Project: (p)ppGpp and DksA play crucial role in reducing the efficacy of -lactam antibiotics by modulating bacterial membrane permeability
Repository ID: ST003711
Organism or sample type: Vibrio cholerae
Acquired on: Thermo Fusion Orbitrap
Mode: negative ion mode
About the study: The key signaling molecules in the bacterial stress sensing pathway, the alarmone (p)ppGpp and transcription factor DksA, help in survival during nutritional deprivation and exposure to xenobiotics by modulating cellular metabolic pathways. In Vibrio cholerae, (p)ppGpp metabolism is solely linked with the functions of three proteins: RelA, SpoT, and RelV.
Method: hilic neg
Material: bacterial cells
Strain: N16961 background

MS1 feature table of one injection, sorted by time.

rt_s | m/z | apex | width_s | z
330 | 226.9367 | 5.8e3 | 39 | -
330 | 110.0246 | 5.6e3 | 50 | -
330 | 362.8982 | 5.4e3 | 14 | -
330 | 388.8176 | 5.3e3 | 32 | -
330 | 390.8151 | 4.9e3 | 18 | -
330 | 174.0303 | 4.8e3 | 11 | -
330 | 410.9871 | 4.7e3 | 12 | -
331 | 143.0348 | 4.2e4 | 16 | -
331 | 239.0774 | 3.4e4 | 18 | -
331 | 214.0488 | 2.0e4 | 16 | -
331 | 131.0348 | 1.6e4 | 19 | -
331 | 360.1301 | 1.5e4 | 14 | -
331 | 200.0331 | 1.1e4 | 16 | -
331 | 314.8851 | 9.8e3 | 41 | -
331 | 327.9320 | 7.9e3 | 14 | -
331 | 169.8770 | 7.5e3 | 9 | -
331 | 326.1458 | 7.3e3 | 12 | -
331 | 292.8379 | 6.4e3 | 41 | -
331 | 364.8952 | 6.3e3 | 9 | -
331 | 222.0620 | 6.3e3 | 12 | -
331 | 356.7416 | 6.0e3 | 23 | -
331 | 354.7443 | 4.7e3 | 21 | -
333 | 113.0243 | 4.7e4 | 18 | -
333 | 278.0438 | 1.7e4 | 18 | -
333 | 161.0567 | 1.5e4 | 12 | -
333 | 188.0564 | 1.2e4 | 12 | -
333 | 320.8327 | 1.1e4 | 21 | -
333 | 394.7652 | 1.1e4 | 18 | -
333 | 461.2256 | 7.8e3 | 11 | -
333 | 264.0281 | 7.3e3 | 12 | -
333 | 254.9316 | 7.0e3 | 19 | -
333 | 206.8790 | 6.8e3 | 18 | -
333 | 329.9291 | 5.9e3 | 11 | -
333 | 468.6979 | 5.6e3 | 12 | -
333 | 131.0461 | 5.6e3 | 9 | -
333 | 244.1304 | 5.3e3 | 12 | -
333 | 378.7898 | 5.2e3 | 27 | -
333 | 477.7944 | 5.0e3 | 11 | -
335 | 253.9994 | 2.7e4 | 16 | -
335 | 244.9028 | 2.1e4 | 19 | -
